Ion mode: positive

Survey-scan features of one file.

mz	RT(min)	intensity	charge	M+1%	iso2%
177.053	7.84	5.1e1	-	-	-
125.966	7.86	6.5e1	-	-	-
186.979	7.87	7.0e1	-	-	-
149.024	7.89	4.5e1	-	-	-
147.934	7.93	9.8e1	-	-	-
111.519	7.96	5.1e1	-	-	-
140.997	7.97	6.0e1	-	-	-
186.981	7.97	5.5e1	-	-	-
139.988	7.97	7.0e1	-	-	-
178.988	7.97	4.7e1	-	-	-
524.117	8.00	3.5e1	-	-	-
335.057	8.01	8.6e1	1	16	-
141.958	8.02	5.5e1	-	-	-
317.049	8.03	7.6e1	-	-	-
147.932	8.08	8.9e1	-	-	-
141.959	8.09	5.0e1	-	-	-
140.993	8.11	8.1e1	-	-	-
142.990	8.13	4.8e1	-	-	-
133.931	8.13	4.1e1	-	-	-
177.054	8.17	5.3e1	-	-	-
101.507	8.18	1.0e2	-	-	-
149.025	8.18	4.7e1	-	-	-
228.193	8.19	4.8e1	-	-	-
443.268	8.19	3.7e1	-	-	-
133.976	8.19	5.7e1	-	-	-
140.993	8.21	9.0e1	-	-	-
114.958	8.24	4.8e1	-	-	-
465.678	8.29	4.3e1	-	-	-
154.967	8.31	7.0e1	-	-	-
234.097	8.32	1.3e2	-	-	-
281.169	8.35	6.4e1	-	-	-
141.958	8.39	5.4e1	-	-	-
178.989	8.44	4.7e1	-	-	-
114.957	8.44	4.6e1	-	-	-
100.960	8.52	4.1e1	-	-	-
142.990	8.57	4.3e1	-	-	-
221.173	8.60	5.8e1	-	-	-
187.923	8.60	4.5e1	-	-	-
140.949	8.61	8.4e1	-	-	-
113.965	8.65	5.7e1	-	-	-
186.976	8.67	7.8e1	-	-	-
158.960	8.74	6.3e1	-	-	-
178.991	8.74	4.8e1	-	-	-
147.934	8.76	1.1e2	-	-	-
243.886	8.77	3.5e1	-	-	-
100.960	8.79	4.1e1	-	-	-
141.957	8.81	4.4e1	-	-	-
139.988	8.83	7.7e1	-	-	-
243.883	8.84	4.3e1	-	-	-
114.959	8.86	4.1e1	-	-	-
147.935	8.89	8.9e1	-	-	-
158.962	8.93	6.1e1	1	18	-
140.994	8.95	9.3e1	-	-	-
142.992	8.95	3.7e1	-	-	-
111.519	8.96	5.8e1	-	-	-
186.980	8.98	6.5e1	-	-	-
141.958	8.99	5.1e1	-	-	-
100.960	8.99	4.5e1	-	-	-
243.881	9.00	3.9e1	-	-	-
177.054	9.01	1.4e2	-	-	-
149.024	9.01	1.0e2	1	11	-
288.287	9.02	4.7e1	-	-	-
156.991	9.02	3.5e1	-	-	-
114.957	9.07	3.6e1	-	-	-
140.990	9.09	1.0e2	-	-	-
142.989	9.09	5.1e1	-	-	-
186.981	9.11	6.2e1	1	18	-
147.933	9.12	8.9e1	-	-	-
243.878	9.12	4.3e1	-	-	-
133.933	9.14	3.7e1	-	-	-
114.962	9.15	5.0e1	-	-	-
138.979	9.16	1.5e2	-	-	-
139.988	9.18	6.7e1	-	-	-
140.951	9.18	7.6e1	-	-	-
178.990	9.19	4.7e1	-	-	-
186.976	9.21	6.2e1	-	-	-
288.288	9.24	7.8e1	-	-	-
141.979	9.25	3.4e1	-	-	-
158.962	9.26	5.7e1	-	-	-
142.988	9.29	3.5e1	-	-	-
186.981	9.34	7.0e1	-	-	-
140.991	9.35	9.4e1	-	-	-
125.966	9.35	5.1e1	-	-	-
114.960	9.36	3.7e1	-	-	-
186.977	9.37	8.3e1	-	-	-
158.963	9.37	5.6e1	-	-	-
182.960	9.38	6.3e1	-	-	-
141.958	9.39	4.4e1	-	-	-
140.995	9.40	8.4e1	-	-	-
177.055	9.44	6.8e1	-	-	-
243.883	9.46	5.5e1	-	-	-
140.953	9.48	7.9e1	-	-	-
149.932	9.50	9.5e1	-	-	-
114.957	9.50	4.1e1	-	-	-
100.957	9.51	4.0e1	-	-	-
133.930	9.51	3.9e1	-	-	-
140.990	9.52	1.1e2	-	-	-
158.960	9.52	4.4e1	-	-	-
177.056	9.54	5.6e1	-	-	-
187.924	9.56	4.1e1	-	-	-
158.964	9.56	5.3e1	-	-	-
464.670	9.57	5.3e1	-	-	-
177.054	9.62	6.6e1	-	-	-
140.995	9.65	8.1e1	-	-	-
140.950	9.67	6.5e1	-	-	-
111.520	9.67	5.3e1	-	-	-
141.959	9.68	3.8e1	-	-	-
622.275	9.70	8.8e1	-	-	-
464.671	9.70	6.6e1	2	58	-
141.956	9.72	4.2e1	-	-	-
210.194	9.72	4.1e1	-	-	-
139.987	9.73	7.3e1	-	-	-
621.271	9.74	1.1e2	-	-	-
243.882	9.74	6.1e1	-	-	-
191.182	9.74	3.8e1	-	-	-
114.959	9.75	3.9e1	-	-	-
114.956	9.77	3.7e1	-	-	-
928.356	9.78	4.1e1	-	-	-
158.962	9.78	4.3e1	-	-	-
147.934	9.80	9.5e1	-	-	-
243.886	9.84	5.7e1	-	-	-
154.966	9.85	5.2e1	-	-	-
137.965	9.87	7.2e1	-	-	-
133.976	9.87	6.2e1	-	-	-
140.994	9.89	8.9e1	-	-	-
153.126	9.90	4.8e1	-	-	-
158.963	9.91	4.3e1	-	-	-
325.237	9.93	4.1e1	-	-	-
142.990	9.93	3.9e1	-	-	-
621.266	9.95	8.2e1	-	-	-
178.991	9.98	4.3e1	-	-	-
111.118	9.99	5.3e1	-	-	-
186.979	10.00	7.0e1	-	-	-
243.881	10.00	6.3e1	-	-	-
338.238	10.00	5.8e1	-	-	-
332.280	10.00	4.8e1	-	-	-
191.178	10.02	1.5e2	-	-	-
177.055	10.02	6.7e1	-	-	-
154.967	10.02	5.5e1	-	-	-
332.276	10.02	5.5e1	-	-	-
133.975	10.02	5.0e1	-	-	-
325.233	10.02	3.7e1	-	-	-
297.083	10.03	3.5e1	-	-	-
353.206	10.04	1.1e2	-	-	-
297.240	10.04	7.5e1	-	-	-
140.955	10.04	4.9e1	-	-	-
135.117	10.05	1.1e2	-	-	-
346.292	10.05	1.0e2	-	-	-
417.177	10.05	4.1e1	-	-	-
367.142	10.05	4.5e1	-	-	-
162.990	10.05	3.7e1	-	-	-
928.358	10.09	3.6e1	1	56	-
199.168	10.10	4.0e1	-	-	-
464.669	10.11	3.7e1	2	58	-
121.101	10.11	3.9e1	-	-	-
376.304	10.12	4.6e1	-	-	-
390.315	10.14	3.7e1	-	-	-
381.257	10.15	1.1e2	-	-	-
140.995	10.16	6.4e1	-	-	-
476.276	10.16	4.7e1	-	-	-
162.986	10.18	4.1e1	-	-	-
338.232	10.21	5.1e1	-	-	-
178.991	10.22	4.2e1	-	-	-
353.209	10.25	8.8e1	-	-	-
376.301	10.25	4.4e1	-	-	-
140.994	10.26	8.4e1	-	-	-
332.276	10.27	5.0e1	-	-	-
111.520	10.27	7.1e1	-	-	-
158.965	10.27	4.5e1	-	-	-
114.960	10.28	4.2e1	-	-	-
254.216	10.29	5.2e1	-	-	-
367.143	10.29	3.5e1	2	31	-
622.276	10.31	6.1e1	-	-	-
177.054	10.32	7.3e1	-	-	-
141.983	10.32	3.7e1	-	-	-
621.271	10.34	6.1e1	-	-	-
293.210	10.35	6.8e1	-	-	-
381.259	10.36	9.9e1	-	-	-
293.206	10.36	8.0e1	-	-	-
133.973	10.36	4.5e1	-	-	-
346.291	10.37	5.7e1	-	-	-
113.967	10.37	4.0e1	-	-	-
354.282	10.37	3.7e1	-	-	-
349.133	10.38	4.1e1	-	-	-
186.979	10.38	6.9e1	-	-	-
135.114	10.38	6.1e1	-	-	-
349.128	10.41	4.1e1	-	-	-
476.274	10.44	6.9e1	-	-	-
518.322	10.45	1.4e2	1	36	-
125.966	10.46	4.7e1	-	-	-
113.964	10.46	4.2e1	-	-	-
133.974	10.48	5.1e1	-	-	-
243.884	10.49	7.2e1	-	-	-
381.255	10.52	5.1e1	-	-	-
245.880	10.52	4.3e1	-	-	-
100.959	10.53	3.8e1	-	-	-
158.964	10.57	4.4e1	-	-	-
100.011	10.59	1.3e2	-	-	-
476.275	10.59	5.1e1	-	-	-
149.023	10.64	4.9e1	-	-	-
112.516	10.65	3.5e1	-	-	-
178.990	10.66	3.7e1	-	-	-
113.964	10.66	3.6e1	-	-	-
141.983	10.66	3.5e1	-	-	-
243.881	10.67	7.1e1	-	-	-
149.025	10.67	5.4e1	-	-	-
186.978	10.70	6.6e1	-	-	-
293.206	10.70	5.1e1	-	-	-
111.519	10.76	5.5e1	-	-	-
142.988	10.76	4.8e1	-	-	-
397.378	10.78	3.9e1	-	-	-
149.023	10.80	5.1e1	-	-	-
141.982	10.81	3.6e1	-	-	-
147.933	10.82	1.1e2	-	-	-
140.994	10.87	9.2e1	-	-	-
245.880	10.87	4.2e1	-	-	-
186.979	10.88	6.6e1	-	-	-
243.882	10.90	8.2e1	-	-	-
114.958	10.91	3.5e1	-	-	-
114.956	10.99	3.6e1	-	-	-
673.289	11.01	6.4e1	-	-	-
457.680	11.02	6.0e1	2	43	-
397.379	11.02	4.6e1	-	-	-
673.300	11.06	7.2e1	-	-	-
353.264	11.06	3.7e1	-	-	-
672.313	11.07	7.4e1	-	-	-
101.966	11.08	7.1e1	-	-	-
125.965	11.08	3.5e1	-	-	-
458.193	11.08	3.5e1	-	-	-
672.301	11.09	7.7e1	-	-	-
133.976	11.09	4.3e1	-	-	-
186.983	11.09	5.3e1	-	-	-
705.299	11.10	3.6e1	-	-	-
140.950	11.11	4.6e1	-	-	-
677.410	11.13	3.6e1	-	-	-
457.179	11.15	9.0e1	-	-	-
245.878	11.18	4.3e1	-	-	-
140.993	11.19	7.8e1	-	-	-
408.263	11.19	3.6e1	-	-	-
391.275	11.19	3.5e1	-	-	-
478.288	11.20	1.0e2	-	-	-
408.259	11.21	4.1e1	-	-	-
141.985	11.21	3.6e1	-	-	-
521.341	11.23	4.8e1	1	20	-
631.411	11.26	3.7e1	-	-	-
520.337	11.26	1.2e2	-	-	-
243.883	11.26	8.9e1	-	-	-
613.406	11.26	5.2e1	-	-	-
408.264	11.27	4.2e1	-	-	-
140.990	11.28	8.8e1	-	-	-
113.964	11.29	3.7e1	-	-	-
478.294	11.31	8.8e1	-	-	-
672.310	11.31	6.3e1	-	-	-
245.877	11.31	3.9e1	-	-	-
101.009	11.33	9.5e1	-	-	-
397.376	11.33	6.2e1	-	-	-
456.669	11.34	1.1e2	1	35	-
701.314	11.34	5.1e1	-	-	-
520.229	11.34	4.1e1	-	-	-
186.979	11.35	6.4e1	-	-	-
391.275	11.35	3.6e1	-	-	-
140.994	11.36	9.4e1	-	-	-
520.223	11.38	3.6e1	-	-	-
641.435	11.39	3.7e1	-	-	-
140.951	11.41	5.0e1	-	-	-
527.329	11.41	3.8e1	-	-	-
457.175	11.43	8.5e1	-	-	-
521.224	11.43	3.7e1	-	-	-
397.381	11.45	7.2e1	1	32	-
141.981	11.45	5.2e1	-	-	-
702.308	11.45	3.7e1	-	-	-
521.340	11.45	3.7e1	-	-	-
457.184	11.46	5.3e1	-	-	-
672.319	11.46	4.9e1	-	-	-
521.230	11.47	3.5e1	-	-	-
700.306	11.48	5.0e1	-	-	-
614.404	11.49	3.8e1	-	-	-
672.306	11.50	5.2e1	-	-	-
133.975	11.51	5.8e1	-	-	-
426.187	11.51	3.6e1	-	-	-
186.981	11.53	6.1e1	-	-	-
154.966	11.53	5.6e1	-	-	-
520.229	11.54	4.4e1	-	-	-
775.450	11.54	3.6e1	1	78	-
520.336	11.58	7.5e1	-	-	-
701.310	11.58	5.6e1	-	-	-
426.181	11.59	4.7e1	-	-	-
478.287	11.60	5.3e1	-	-	-
849.407	11.62	3.5e1	-	-	-
139.987	11.64	7.7e1	-	-	-
478.294	11.64	5.2e1	-	-	-
137.964	11.64	3.9e1	-	-	-
511.727	11.64	7.2e1	2	92	-
615.411	11.64	4.2e1	-	-	-
425.189	11.65	1.2e2	-	-	-
623.421	11.65	4.5e1	-	-	-
426.691	11.65	3.7e1	-	-	-
803.498	11.67	4.2e1	-	-	-
125.968	11.67	3.6e1	-	-	-
182.964	11.68	8.4e1	-	-	-
426.189	11.68	6.2e1	-	-	-
425.690	11.68	5.9e1	-	-	-
632.416	11.68	4.1e1	-	-	-
512.225	11.69	7.9e1	2	62	-
599.407	11.69	3.7e1	-	-	-
511.227	11.71	1.3e2	-	-	-
631.415	11.71	7.8e1	-	-	-
803.488	11.73	4.1e1	-	-	-
520.232	11.75	4.7e1	-	-	-
145.955	11.76	9.4e1	-	-	-
397.380	11.76	8.0e1	-	-	-
512.224	11.78	6.2e1	-	-	-
243.880	11.79	8.3e1	-	-	-
701.319	11.79	5.3e1	-	-	-
245.875	11.79	5.0e1	-	-	-
632.415	11.79	4.2e1	-	-	-
454.289	11.85	1.2e2	1	27	-
641.433	11.86	1.1e2	-	-	-
186.980	11.86	6.8e1	-	-	-
757.442	11.86	4.5e1	-	-	-
427.705	11.86	4.2e1	-	-	-
484.261	11.88	4.6e1	-	-	-
501.348	11.89	4.8e1	-	-	-
877.405	11.90	5.6e1	-	-	-
799.435	11.90	5.1e1	-	-	-
814.424	11.90	4.5e1	2	54	-
351.125	11.90	4.4e1	1	33	-
114.957	11.90	3.9e1	-	-	-
483.255	11.91	1.4e2	-	-	-
793.477	11.91	6.7e1	-	-	-
807.500	11.91	3.6e1	-	-	-
867.368	11.91	3.6e1	-	-	-
427.203	11.92	1.1e2	-	-	-
349.129	11.92	8.8e1	-	-	-
595.399	11.92	7.4e1	1	45	-
731.396	11.92	7.0e1	-	-	-
642.447	11.92	6.5e1	-	-	-
511.723	11.92	5.5e1	-	-	-
831.389	11.92	5.4e1	-	-	-
497.338	11.92	5.1e1	-	-	-
806.486	11.92	4.7e1	-	-	-
600.424	11.92	4.1e1	-	-	-
869.366	11.92	3.9e1	-	-	-
503.334	11.92	3.5e1	-	-	-
815.448	11.92	6.2e1	-	-	-
703.291	11.92	3.7e1	-	-	-
797.442	11.93	1.5e2	1	65	21
417.683	11.93	8.0e1	-	-	-
813.421	11.93	6.4e1	-	-	-
501.341	11.93	5.0e1	-	-	-
879.388	11.93	4.1e1	-	-	-
820.502	11.93	3.6e1	-	-	-
849.426	11.94	5.3e1	-	-	-
428.204	11.94	4.8e1	-	-	-
141.985	11.94	4.4e1	-	-	-
876.525	11.94	4.3e1	-	-	-
875.518	11.94	4.1e1	-	-	-
569.345	11.94	4.1e1	-	-	-
137.965	11.95	3.6e1	-	-	-
776.462	11.96	1.1e2	-	-	-
792.483	11.96	8.4e1	-	-	-
616.426	11.97	4.4e1	-	-	-
141.981	11.97	4.2e1	-	-	-
418.185	11.97	5.5e1	-	-	-
277.177	11.97	4.5e1	-	-	-
877.373	11.98	4.9e1	-	-	-
427.707	11.98	4.6e1	-	-	-
140.993	12.00	8.9e1	-	-	-
425.190	12.00	8.0e1	2	71	-
877.394	12.01	5.1e1	-	-	-
671.267	12.01	5.0e1	-	-	-
731.393	12.03	5.4e1	-	-	-
512.726	12.03	4.0e1	-	-	-
100.958	12.05	3.8e1	-	-	-
536.243	12.06	6.5e1	-	-	-
627.437	12.06	4.3e1	-	-	-
804.456	12.06	3.8e1	-	-	-
777.457	12.06	3.6e1	-	-	-
595.394	12.07	5.8e1	-	-	-
511.728	12.07	4.9e1	-	-	-
831.400	12.08	5.9e1	-	-	-
133.976	12.08	5.2e1	-	-	-
649.408	12.08	3.5e1	-	-	-
528.410	12.08	3.5e1	-	-	-
659.435	12.09	4.0e1	-	-	-
806.496	12.09	3.8e1	-	-	-
844.484	12.09	3.6e1	-	-	-
243.881	12.10	8.2e1	-	-	-
397.376	12.10	6.3e1	-	-	-
512.229	12.11	6.6e1	-	-	-
642.447	12.11	6.1e1	-	-	-
731.404	12.11	4.6e1	-	-	-
599.424	12.12	8.5e1	1	44	-
501.340	12.12	4.6e1	-	-	-
112.516	12.12	3.5e1	-	-	-
140.993	12.13	8.0e1	-	-	-
522.245	12.13	7.3e1	2	61	-
425.687	12.13	4.1e1	-	-	-
427.699	12.13	3.9e1	-	-	-
627.458	12.13	3.8e1	-	-	-
